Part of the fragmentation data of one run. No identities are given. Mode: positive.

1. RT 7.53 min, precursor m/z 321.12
strong (>30%): 156.03 261.02 274.99 284.95 303.03 303.95 321.26
medium (5-30%): 148.96 174.94 190.90 211.15 217.33 225.33 254.02 258.14 263.28 276.90 279.30 279.90 298.26 299.26 304.91 312.71
weak (<5%): 188.21 190.19 239.11 286.02 297.20

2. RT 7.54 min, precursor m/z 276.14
strong (>30%): 234.83 260.12
medium (5-30%): 194.42 231.14 234.06 235.35 241.04 248.05 251.83 253.22 257.97 259.03 275.98
weak (<5%): 170.25 229.26 236.13 250.94 263.32

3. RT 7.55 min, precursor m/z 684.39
strong (>30%): 225.11 504.65 565.16 569.77 595.73 631.81 638.93 665.92
medium (5-30%): 343.12 355.03 480.67 486.26 519.45 569.17 599.74 620.45
weak (<5%): 340.92 522.50 568.58

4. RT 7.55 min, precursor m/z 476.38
strong (>30%): 371.24 458.26
medium (5-30%): 203.01 213.03 218.87 226.85 248.12 271.54 277.03 316.13 327.11 345.42 358.06 358.99 372.85 382.77 385.60 395.46 401.37 414.05 429.93 441.13 444.00 450.61 458.94 466.91 467.41 468.20

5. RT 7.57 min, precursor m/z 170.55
strong (>30%): 88.87
medium (5-30%): 71.95 152.01 153.10
weak (<5%): 123.94 127.94 128.92 129.84 132.90 142.00 154.93

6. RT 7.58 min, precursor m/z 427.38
strong (>30%): 269.04 286.94
medium (5-30%): 129.00 263.35 409.02
weak (<5%): 168.03 182.07 219.26 251.11 337.40 345.81 346.32 346.89 360.55 372.04 382.98 391.11 392.03 409.60 413.48 418.58

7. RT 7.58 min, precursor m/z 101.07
strong (>30%): 59.93
medium (5-30%): 54.94 58.92 73.12 82.89
weak (<5%): 74.07

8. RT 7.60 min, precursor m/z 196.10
strong (>30%): 154.83 161.05 179.04 196.18
medium (5-30%): 94.92 136.09 149.99 151.05 153.91 174.90 175.47 177.96
weak (<5%): 81.14 98.02 105.10 112.16 133.06 137.89 139.13 168.09 184.43 186.49

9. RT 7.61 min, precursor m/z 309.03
strong (>30%): 262.90 267.80 291.01
medium (5-30%): 213.34 221.33 227.19 239.08 249.34 259.79 264.19 266.73 270.92 272.87 273.49 276.71 281.98 285.76 288.03 290.12 292.23 300.12 303.22 309.02
weak (<5%): 120.98 130.48 166.87 272.09 300.70

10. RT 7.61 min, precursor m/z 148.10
strong (>30%): 115.97 129.88 135.73 147.88
medium (5-30%): 65.94 101.87 115.11 120.00 120.88 126.95 128.03 129.12 131.06 136.55
weak (<5%): 72.08 76.83 83.83 104.03

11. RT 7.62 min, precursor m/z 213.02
strong (>30%): 158.11 172.87
medium (5-30%): 81.01 87.92 130.12 134.80 140.90 149.98 155.06 163.17 166.95 167.90 169.88 171.14 171.87 177.12 177.96 190.81 195.20 196.13 196.93 199.01 199.68 213.25
weak (<5%): 109.17 164.23 175.88 186.28

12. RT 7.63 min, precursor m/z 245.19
strong (>30%): 85.98
medium (5-30%): 131.99 187.05 199.09 227.06

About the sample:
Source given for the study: sea water
Instrument: TSQ Vantage (Thermo Scientific)
Material: surface seawater
Method: reverse phase LC, TSQ Vantage SRM, ESI
Setting: coastal bay, surface water
Study: MetaboLights MTBLS293 - GNPS Metabolites from surface seawater collected in Narragansett Bay
Keywords: sea water
